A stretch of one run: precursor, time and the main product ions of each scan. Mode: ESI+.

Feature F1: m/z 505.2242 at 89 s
{"ions": [[505.2233, 100], [59.0633, 21], [488.3206, 8], [364.2989, 7], [391.3499, 5], [408.3718, 5], [488.2598, 4], [391.3371, 4], [445.2384, 2], [363.3073, 2], [133.0707, 2], [488.2941, 2], [449.2538, 2], [408.3556, 2], [364.2787, 2], [363.2819, 2], [489.2287, 1], [470.3398, 1], [443.2235, 1]]}

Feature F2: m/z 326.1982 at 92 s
{"ions": [[267.1632, 100], [309.2219, 67], [285.1690, 36], [183.1002, 23], [308.2807, 19], [131.0856, 12], [88.1088, 8], [193.1236, 8], [121.0616, 7], [183.0739, 7], [169.0934, 7], [291.2352, 7], [253.1100, 6], [56.9677, 6], [59.0510, 5], [69.0711, 5], [121.0981, 4], [267.2641, 4], [163.1485, 3], [161.0980, 3], [91.0517, 3], [309.2802, 2]]}

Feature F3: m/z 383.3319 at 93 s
{"ions": [[383.3296, 100], [301.1420, 34], [119.0849, 8], [300.1883, 3], [249.1627, 3], [249.1481, 2], [247.2463, 2], [91.0544, 2], [282.1392, 2], [263.1276, 1], [79.0568, 1], [365.3181, 1], [157.1056, 1], [133.0619, 1], [339.0468, 1], [109.1054, 1], [107.0821, 1], [81.0726, 1], [135.0784, 1], [59.0613, 1], [115.0802, 1], [97.0609, 1]]}

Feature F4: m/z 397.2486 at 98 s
{"ions": [[397.2437, 100], [59.0623, 36], [133.0631, 13], [119.0839, 10], [263.1221, 9], [135.0765, 6], [277.1884, 5], [105.0714, 4], [362.2465, 4], [207.0950, 3], [296.2052, 2], [271.1665, 2], [249.0588, 2], [107.0840, 2], [88.1121, 2], [185.1366, 2], [277.2064, 2], [223.0999, 1], [149.1369, 1], [145.0985, 1], [115.0452, 1]]}

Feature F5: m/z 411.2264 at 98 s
{"ions": [[411.2210, 100], [59.0630, 75], [351.2106, 44], [213.1231, 19], [351.1631, 18], [393.2445, 15], [393.3368, 15], [133.1028, 13], [313.1250, 10], [310.1947, 10], [207.1031, 8], [119.0874, 6], [394.3158, 4], [351.2385, 4], [149.0938, 2], [99.0904, 2]]}

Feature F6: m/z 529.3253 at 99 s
{"ions": [[529.3225, 100], [388.2887, 15], [59.0618, 9], [473.1625, 4], [511.2991, 3], [524.3809, 3], [387.3025, 2], [525.2564, 2], [512.3225, 2], [470.2879, 2], [367.2025, 2], [400.2024, 1], [524.8286, 1]]}

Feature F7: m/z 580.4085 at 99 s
{"ions": [[522.3569, 100], [531.2700, 77], [302.1466, 41], [184.0727, 35], [301.1381, 29], [580.4022, 19], [149.0950, 17], [539.1363, 12], [119.0863, 11], [497.0865, 8], [411.1780, 5], [563.2942, 4], [397.1989, 4], [531.3162, 4], [504.3335, 3], [550.1816, 3], [518.2469, 2], [133.0662, 2], [353.3221, 2], [477.2101, 2], [263.1273, 2], [520.2584, 2]]}

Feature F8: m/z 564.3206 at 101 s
{"ions": [[564.3186, 100], [88.1129, 29], [547.2654, 23], [435.1748, 8], [547.2323, 7], [477.2129, 6], [413.1910, 6], [119.0846, 5], [279.1304, 5], [229.0011, 4], [504.2736, 3], [547.3524, 3], [183.0387, 2], [367.2121, 2], [491.2371, 1], [145.0710, 1], [413.2249, 1], [366.2043, 1], [133.0630, 1], [529.2853, 1], [506.3470, 1], [457.2367, 1]]}

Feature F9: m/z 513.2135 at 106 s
{"ions": [[457.1507, 100], [513.2138, 55], [250.9846, 12], [328.2043, 7], [496.3925, 7], [327.1997, 6], [393.1794, 3], [133.0838, 2], [495.3805, 2], [89.0601, 1], [187.0130, 1], [177.1130, 1]]}

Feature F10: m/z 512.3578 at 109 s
{"ions": [[327.2008, 100], [495.3887, 92], [512.3519, 89], [184.0729, 58], [185.0761, 32], [133.0853, 23], [186.0770, 17], [89.0613, 12], [177.1120, 11], [457.1505, 5], [309.1986, 4], [125.0036, 4], [221.1372, 4], [301.2727, 4], [283.1731, 3], [239.1528, 3], [494.3676, 3], [86.1000, 3], [510.8004, 3], [265.1658, 2]]}

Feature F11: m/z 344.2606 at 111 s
{"ions": [[344.2628, 100], [327.0778, 29], [240.2679, 10], [298.2585, 6], [327.2409, 6], [327.0086, 4], [309.2790, 3], [98.9846, 2], [251.0470, 2], [153.0671, 2], [95.0868, 2], [215.0307, 1], [303.1394, 1], [251.0015, 1], [281.2269, 1], [109.1025, 1], [255.2206, 1], [174.9914, 1], [326.2777, 1], [327.1956, 1], [81.0700, 1], [215.0814, 1]]}

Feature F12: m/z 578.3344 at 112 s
{"ions": [[578.3350, 100], [88.1135, 21], [518.2553, 12], [457.2020, 10], [282.2811, 9], [300.2912, 6], [435.1724, 6], [491.2247, 2], [229.0009, 1], [379.1022, 1], [576.4922, 1], [475.2124, 1], [331.1364, 1], [449.1435, 1], [393.0811, 1], [321.2102, 1], [517.1729, 1], [508.3231, 1]]}

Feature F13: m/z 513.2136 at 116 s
{"ions": [[457.1520, 100], [513.2159, 41], [393.1800, 2], [184.0724, 2], [495.3527, 1], [186.0780, 1], [185.0774, 1]]}

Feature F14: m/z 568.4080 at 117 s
{"ions": [[510.3560, 100], [568.4081, 15], [184.0725, 11], [492.3470, 6], [104.1069, 2]]}

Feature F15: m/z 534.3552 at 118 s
{"ions": [[475.2721, 100], [517.2566, 77], [474.2657, 23], [119.0862, 19], [104.1090, 7], [263.1256, 4], [146.9845, 4], [329.2982, 4], [393.2961, 3], [517.3303, 3], [397.1708, 3], [249.1154, 3], [328.2861, 3], [383.1850, 2], [293.1034, 2], [327.2951, 2], [307.1097, 2], [263.1423, 2], [105.1093, 2]]}

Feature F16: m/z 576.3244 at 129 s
{"ions": [[576.3258, 100], [531.2745, 36], [88.1132, 14], [119.0855, 12], [397.2018, 6], [263.1269, 5], [133.0647, 3], [411.1805, 3], [307.1172, 2], [235.1494, 1], [574.4854, 1]]}

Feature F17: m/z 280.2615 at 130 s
{"ions": [[150.0267, 100], [149.0235, 98], [206.0905, 17], [280.2651, 7], [205.0872, 6], [121.0278, 5], [122.0315, 4], [263.2388, 3], [245.2305, 2], [57.0724, 1], [93.0338, 1]]}

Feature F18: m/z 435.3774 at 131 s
{"ions": [[435.3826, 100], [229.0016, 39], [183.0398, 20], [59.0640, 19], [379.1064, 15], [165.0314, 11], [147.0206, 7], [378.0946, 5], [377.1997, 3], [323.0326, 3], [83.0500, 3], [379.0840, 3], [117.0074, 3], [417.3277, 2], [433.7974, 2], [337.1839, 2], [117.0187, 2], [353.3439, 2], [322.0282, 2], [198.9998, 2], [417.3541, 2], [400.3307, 2]]}

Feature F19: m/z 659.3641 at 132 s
{"ions": [[659.3676, 100], [129.1021, 44], [87.0567, 9], [129.1374, 4], [128.1200, 3], [460.2767, 2], [459.2946, 2], [171.1540, 1], [128.0823, 1], [127.0935, 1]]}

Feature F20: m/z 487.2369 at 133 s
{"ions": [[487.2433, 100], [444.2564, 69], [235.1075, 63], [281.0700, 46], [217.0996, 26], [443.2532, 11], [151.0510, 9], [426.2465, 8], [431.1702, 5], [197.0114, 3], [176.9944, 3], [427.2116, 3], [133.0409, 3]]}

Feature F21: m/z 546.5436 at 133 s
{"ions": [[487.2791, 100], [341.3060, 36], [146.9817, 20], [529.2565, 7], [529.3687, 6], [417.1622, 5], [488.2416, 4], [529.2788, 3], [443.2421, 3], [488.2935, 3], [59.0630, 2], [113.0982, 2], [363.2851, 2], [395.1809, 2], [487.2255, 2]]}

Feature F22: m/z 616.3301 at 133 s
{"ions": [[616.3389, 100], [86.0710, 13], [599.4397, 7], [557.1609, 6], [465.2201, 5], [581.4161, 4], [133.0689, 3], [453.3456, 3], [575.4263, 2], [315.1626, 2], [556.2664, 2], [557.2101, 2], [398.1804, 2], [575.4602, 1], [86.0960, 1], [371.2083, 1], [556.3042, 1], [121.0632, 1], [128.1214, 1]]}

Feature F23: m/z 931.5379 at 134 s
{"ions": [[553.2555, 100], [443.3370, 15], [931.5293, 13], [401.3474, 4], [871.4391, 3], [871.4775, 2], [400.3210, 2], [890.7118, 2], [811.3476, 2], [399.3151, 2], [400.3520, 2], [675.1484, 2], [569.2258, 2], [532.3377, 1], [890.6865, 1], [871.3966, 1], [830.6458, 1], [871.5912, 1], [554.2440, 1], [401.3129, 1]]}

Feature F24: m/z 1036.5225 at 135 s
{"ions": [[531.2733, 100], [548.3064, 39], [1036.5182, 25], [780.4882, 7], [489.2054, 6], [547.2736, 5], [263.1364, 5], [397.1941, 4], [487.2251, 4], [119.0853, 4], [976.6128, 3], [975.6666, 3], [532.3262, 2], [780.1773, 2], [975.6813, 2], [974.6707, 2], [533.2792, 1], [532.2953, 1], [506.4134, 1], [505.3912, 1], [411.1800, 1], [780.4635, 1]]}

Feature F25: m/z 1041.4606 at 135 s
{"ions": [[553.2554, 100], [1041.4758, 68], [510.3616, 12], [511.3583, 6], [511.3100, 4], [981.4247, 3], [511.3849, 3], [981.5570, 2], [921.6465, 2], [1005.5342, 2], [982.3951, 2], [569.2285, 1], [1003.5369, 1], [1038.1698, 1], [981.4818, 1], [981.5128, 1], [945.4446, 1], [508.2739, 1]]}

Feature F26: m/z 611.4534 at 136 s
{"ions": [[295.1936, 100], [551.4328, 97], [553.2601, 34], [611.4460, 18], [355.2193, 7], [313.2000, 5], [491.1352, 4], [593.3544, 4], [355.2466, 3], [551.2357, 2], [551.1485, 2], [575.1962, 1], [551.2473, 1]]}

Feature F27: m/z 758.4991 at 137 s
{"ions": [[758.4969, 100], [502.2597, 90], [441.2075, 60], [698.3586, 9], [699.4216, 8], [741.3799, 7], [741.4329, 6], [698.4824, 6], [459.2185, 4], [657.2982, 4], [502.3093, 3], [699.3593, 2], [699.4061, 2], [698.3108, 2], [184.0716, 2], [698.4097, 2], [717.3849, 2], [698.4507, 2], [415.0616, 1], [638.4379, 1], [700.4421, 1], [698.3280, 1]]}

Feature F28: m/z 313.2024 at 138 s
{"ions": [[295.1939, 100], [149.0232, 67], [91.0547, 50], [205.0846, 18], [121.0257, 3], [296.2111, 3], [294.2631, 2], [65.0424, 2], [296.2485, 2], [59.0647, 2], [220.1326, 1], [295.6873, 1], [253.2321, 1], [239.0642, 1], [239.0766, 1], [134.0663, 1], [235.1499, 1], [221.1526, 1]]}

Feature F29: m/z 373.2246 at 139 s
{"ions": [[295.1924, 100], [264.2383, 59], [338.2764, 50], [355.2215, 32], [235.1464, 30], [246.2259, 26], [356.2813, 22], [263.2370, 21], [373.2242, 21], [338.3134, 20], [134.1076, 11], [313.2076, 10], [246.2398, 9], [245.2274, 9], [59.0626, 9], [337.3189, 9], [93.0727, 8], [122.1066, 8], [356.2968, 7], [356.3282, 7], [356.1244, 7], [123.1147, 7]]}

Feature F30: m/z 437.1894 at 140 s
{"ions": [[437.1953, 100], [377.1983, 56], [295.1955, 41], [355.2255, 10], [377.1228, 8], [336.2231, 5], [261.0438, 4], [396.2498, 3], [395.2009, 2], [217.0602, 2], [396.2246, 2], [303.1263, 2], [333.2368, 2], [378.2000, 1], [313.2041, 1], [355.2802, 1], [354.1428, 1], [217.0498, 1], [420.2155, 1], [392.2979, 1]]}

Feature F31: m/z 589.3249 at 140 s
{"ions": [[589.3257, 100], [59.0634, 11], [311.2550, 4], [531.2667, 1]]}

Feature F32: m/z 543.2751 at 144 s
{"ions": [[543.2723, 100], [330.2119, 24], [526.4247, 16], [328.2038, 12], [329.2141, 11], [59.0632, 10], [329.1995, 8], [327.2012, 7], [487.2158, 5], [133.0862, 5], [506.3678, 5], [483.1704, 5], [134.0952, 4], [284.1801, 4], [525.4127, 4], [104.1090, 4], [506.2911, 4], [89.0617, 4], [417.1962, 3], [483.2036, 3], [499.2053, 2], [485.2332, 2]]}

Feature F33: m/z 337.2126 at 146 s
{"ions": [[337.2119, 100], [59.0627, 99], [319.2739, 11], [279.0908, 6], [301.2083, 3], [254.1634, 3], [302.2908, 2], [296.1917, 2], [185.1329, 1], [279.1053, 1]]}

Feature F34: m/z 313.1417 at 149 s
{"ions": [[149.0226, 100], [91.0540, 78], [205.0866, 35], [235.1452, 7], [220.1264, 5], [239.0664, 5], [296.1992, 4], [295.1933, 3], [295.2564, 3], [296.2297, 2], [281.2474, 2], [110.0579, 2], [295.2843, 2], [65.0370, 2], [220.1459, 2], [195.1683, 1], [84.0868, 1], [65.0462, 1], [59.0614, 1], [149.0595, 1], [135.1080, 1], [109.0636, 1]]}

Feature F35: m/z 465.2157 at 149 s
{"ions": [[235.1465, 100], [331.1484, 71], [220.1248, 29], [237.1655, 27], [225.0736, 12], [223.1455, 11], [197.0715, 8], [119.0881, 8], [405.2223, 6], [311.3225, 6], [313.1378, 5], [299.1075, 5], [131.0839, 5], [281.1028, 4], [234.1316, 4], [251.1438, 4], [281.1113, 4], [236.1583, 3], [293.3073, 3], [313.1199, 3], [167.0607, 3], [328.0382, 3]]}

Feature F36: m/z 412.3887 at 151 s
{"ions": [[412.3933, 100], [371.2259, 33], [376.3232, 25], [59.0637, 23], [377.3437, 7], [377.3022, 6], [133.0618, 4], [395.3809, 4], [323.2960, 3], [359.3348, 3], [88.1098, 2], [394.1779, 2], [83.0895, 1], [134.0703, 1]]}

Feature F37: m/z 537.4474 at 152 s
{"ions": [[537.4485, 100], [59.0629, 8], [282.0558, 3], [400.0535, 3], [403.1989, 3], [479.2063, 2], [403.2159, 1], [396.3048, 1]]}

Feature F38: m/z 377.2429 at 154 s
{"ions": [[256.9643, 100], [336.1834, 45], [359.3179, 19], [336.2089, 17], [217.0607, 11], [241.0672, 11], [342.3101, 9], [317.0214, 9], [309.1862, 9], [321.0379, 6], [235.0675, 5], [217.0701, 5], [360.3273, 3], [321.0013, 3], [147.0193, 2], [98.9796, 2]]}

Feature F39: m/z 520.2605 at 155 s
{"ions": [[503.2289, 100], [377.0918, 68], [520.2671, 30], [433.1510, 27], [321.0314, 26], [147.0193, 8], [433.1736, 6], [383.3045, 6], [459.2211, 5], [447.1784, 2], [377.1325, 2], [375.8921, 2], [279.1112, 2], [241.0705, 1], [175.0145, 1]]}

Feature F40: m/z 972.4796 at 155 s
{"ions": [[637.3046, 100], [654.3311, 31], [972.4771, 21], [581.2416, 17], [638.3073, 9], [525.1814, 2], [655.3359, 2]]}

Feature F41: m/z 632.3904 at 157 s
{"ions": [[632.3972, 100], [102.1292, 26], [531.2736, 10], [531.2947, 6], [433.2212, 4], [533.2665, 3], [469.3460, 3], [88.1141, 2], [101.1101, 1], [101.0739, 1], [301.1390, 1]]}

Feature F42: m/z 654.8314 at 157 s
{"ions": [[637.3037, 100], [581.2420, 60], [638.3094, 35], [525.1792, 18], [582.2469, 11], [337.0237, 6], [393.0858, 6], [469.1175, 4], [526.1851, 2], [654.8354, 1]]}

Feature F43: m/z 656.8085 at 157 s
{"ions": [[639.3118, 100], [637.3028, 47], [583.2487, 35], [581.2374, 16], [656.8079, 16], [582.2442, 10], [527.1861, 9], [640.3149, 8], [654.3319, 7], [526.1858, 4], [638.3115, 3], [525.1805, 2], [584.2476, 2], [338.0244, 2], [393.0833, 1], [394.0847, 1], [337.0234, 1], [395.0959, 1]]}

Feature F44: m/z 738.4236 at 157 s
{"ions": [[738.4204, 100], [637.3000, 25], [102.1280, 16], [581.2404, 7], [102.0911, 2], [659.2855, 1], [525.1779, 1], [393.0835, 1]]}

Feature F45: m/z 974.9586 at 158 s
{"ions": [[637.3055, 100], [659.2859, 78], [974.9583, 56], [654.3295, 20], [581.2428, 16], [638.3074, 12], [660.2905, 6], [639.3167, 5], [966.4407, 4], [640.3120, 3], [525.1803, 3], [655.3320, 2], [582.2531, 2], [656.3316, 2], [641.3253, 1], [655.3575, 1]]}

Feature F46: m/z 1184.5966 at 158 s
{"ions": [[531.2746, 100], [1184.5973, 46], [548.3005, 14], [637.3006, 6], [397.1976, 6], [411.1789, 3], [119.0852, 2], [307.1201, 2], [654.3283, 2], [263.1278, 1]]}

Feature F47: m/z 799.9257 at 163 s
{"ions": [[799.9272, 100], [791.4174, 73], [656.2704, 42], [637.3153, 40], [659.2675, 19], [581.2288, 15], [660.2678, 10]]}

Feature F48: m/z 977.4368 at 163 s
{"ions": [[659.2825, 100], [977.4429, 61], [660.2786, 5], [637.3096, 3], [661.3052, 3], [639.3090, 2], [638.3047, 1], [974.3270, 1]]}

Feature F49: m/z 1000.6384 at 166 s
{"ions": [[364.3417, 100], [1000.6302, 89], [347.3154, 48], [151.0955, 31], [637.3056, 7], [363.3059, 6], [644.3156, 4], [659.2846, 4], [940.5690, 3], [660.2923, 2], [581.2625, 2], [363.1807, 2], [654.3344, 2], [364.2222, 1], [89.0612, 1], [983.5897, 1], [940.4536, 1], [644.3618, 1]]}

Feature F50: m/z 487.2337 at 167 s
{"ions": [[487.2359, 100], [431.1723, 39], [279.1111, 9], [375.1129, 7], [223.0540, 6], [427.1870, 4], [335.1826, 3], [367.1742, 2], [241.0645, 2], [426.9741, 2], [205.0417, 2], [241.1881, 2], [297.1234, 2], [153.0712, 1], [427.2148, 1], [470.3902, 1], [369.2294, 1], [271.2135, 1], [325.2835, 1], [213.1649, 1], [88.1095, 1], [427.2512, 1]]}

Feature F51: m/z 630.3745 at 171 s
{"ions": [[630.3785, 100], [531.2744, 35], [100.1127, 10], [397.2064, 7], [119.0877, 6], [510.2854, 5], [263.1314, 4], [589.2421, 3], [411.1834, 3], [449.2366, 3], [133.0629, 3], [526.2705, 3], [510.3045, 2], [467.3633, 1], [135.0845, 1], [307.1117, 1], [570.2552, 1], [352.2594, 1], [613.3618, 1], [526.2454, 1], [518.9684, 1]]}

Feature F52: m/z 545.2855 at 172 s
{"ions": [[545.2936, 100], [229.0030, 17], [59.0629, 14], [504.2755, 9], [528.3345, 8], [435.1677, 6], [505.3741, 5], [119.0837, 5], [271.2561, 5], [339.1108, 4], [443.2489, 4], [270.2528, 3], [504.2940, 3], [510.3594, 2], [485.1103, 2], [443.2233, 2], [505.3989, 2], [441.1430, 1], [231.2111, 1]]}

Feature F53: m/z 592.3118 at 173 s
{"ions": [[433.1544, 100], [377.0912, 54], [575.2765, 14], [510.3001, 9], [321.0270, 6], [519.2306, 4], [533.2853, 4], [575.3588, 3], [59.0633, 3], [532.2744, 3], [510.2811, 2], [494.3172, 2], [451.1675, 2], [119.0838, 2], [449.2546, 2], [531.2740, 2], [229.1395, 1], [244.9958, 1], [583.8735, 1], [575.3905, 1], [143.1456, 1], [534.3535, 1]]}

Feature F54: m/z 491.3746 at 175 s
{"ions": [[491.3752, 100], [482.8611, 43], [362.1932, 15], [448.2893, 14], [133.0868, 10], [449.1790, 9], [435.1647, 9], [474.3220, 9], [183.0476, 8], [100.1120, 7], [306.1227, 6], [448.2745, 6], [229.0048, 5], [381.1701, 5], [213.1079, 4], [449.1999, 4], [362.2174, 3], [362.2416, 3], [89.0630, 3], [474.3577, 3], [213.1213, 3], [370.7386, 3]]}

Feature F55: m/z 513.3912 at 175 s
{"ions": [[513.3837, 100], [504.8709, 51], [240.2334, 17], [384.2349, 11], [177.1119, 9], [457.1532, 7], [133.0870, 6], [328.2043, 5], [504.8933, 4], [89.0645, 4], [453.1904, 3], [397.2430, 3], [59.0649, 2], [57.0751, 2], [89.0559, 2], [496.3976, 1], [453.0116, 1]]}

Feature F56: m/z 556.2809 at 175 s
{"ions": [[539.2561, 100], [159.0804, 17], [556.2771, 16], [483.1937, 10], [231.0783, 6], [175.0152, 5], [253.1263, 3], [107.0487, 2], [131.0847, 2], [373.0984, 2], [357.0712, 2], [144.0573, 1], [537.5417, 1]]}

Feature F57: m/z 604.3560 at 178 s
{"ions": [[587.3295, 100], [74.0998, 51], [435.1713, 39], [531.2833, 36], [531.2607, 27], [436.1770, 22], [546.2803, 22], [545.2742, 21], [587.4107, 20], [59.0642, 19], [229.0019, 18], [325.2702, 13], [88.1144, 12], [602.3856, 11], [397.1980, 9], [379.1295, 7], [531.3051, 7], [545.2925, 6], [279.1707, 6], [165.0273, 5], [71.0614, 4], [587.3568, 4]]}

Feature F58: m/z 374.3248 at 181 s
{"ions": [[357.3013, 100], [339.2895, 94], [374.3218, 75], [265.2539, 70], [247.2446, 24], [121.1029, 10], [88.1118, 8], [81.0704, 7], [283.2708, 6], [95.0862, 5], [149.1344, 5], [109.0996, 5], [191.1713, 4], [165.1642, 4], [356.3131, 4], [137.1279, 4], [107.0843, 3], [55.0561, 3], [135.1183, 3], [83.0843, 3], [151.1482, 3], [339.2422, 3]]}

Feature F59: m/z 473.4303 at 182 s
{"ions": [[473.4309, 100], [88.1129, 86], [59.0635, 35], [361.1869, 6], [88.0774, 5], [455.3290, 4], [59.0841, 1]]}

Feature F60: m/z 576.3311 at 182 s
{"ions": [[531.2778, 100], [576.3326, 75], [119.0852, 30], [397.2017, 14], [263.1265, 12], [307.1236, 7], [411.1761, 6], [133.0640, 5], [531.3362, 5], [279.1499, 3], [243.1055, 3], [149.0219, 2], [235.1480, 2], [280.1657, 2], [277.1044, 1], [206.0829, 1], [111.0453, 1], [159.1174, 1]]}

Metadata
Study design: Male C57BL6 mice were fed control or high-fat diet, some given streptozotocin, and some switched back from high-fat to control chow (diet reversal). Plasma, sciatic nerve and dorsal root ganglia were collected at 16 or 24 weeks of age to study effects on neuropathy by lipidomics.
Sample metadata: run type: pooled QC
Title: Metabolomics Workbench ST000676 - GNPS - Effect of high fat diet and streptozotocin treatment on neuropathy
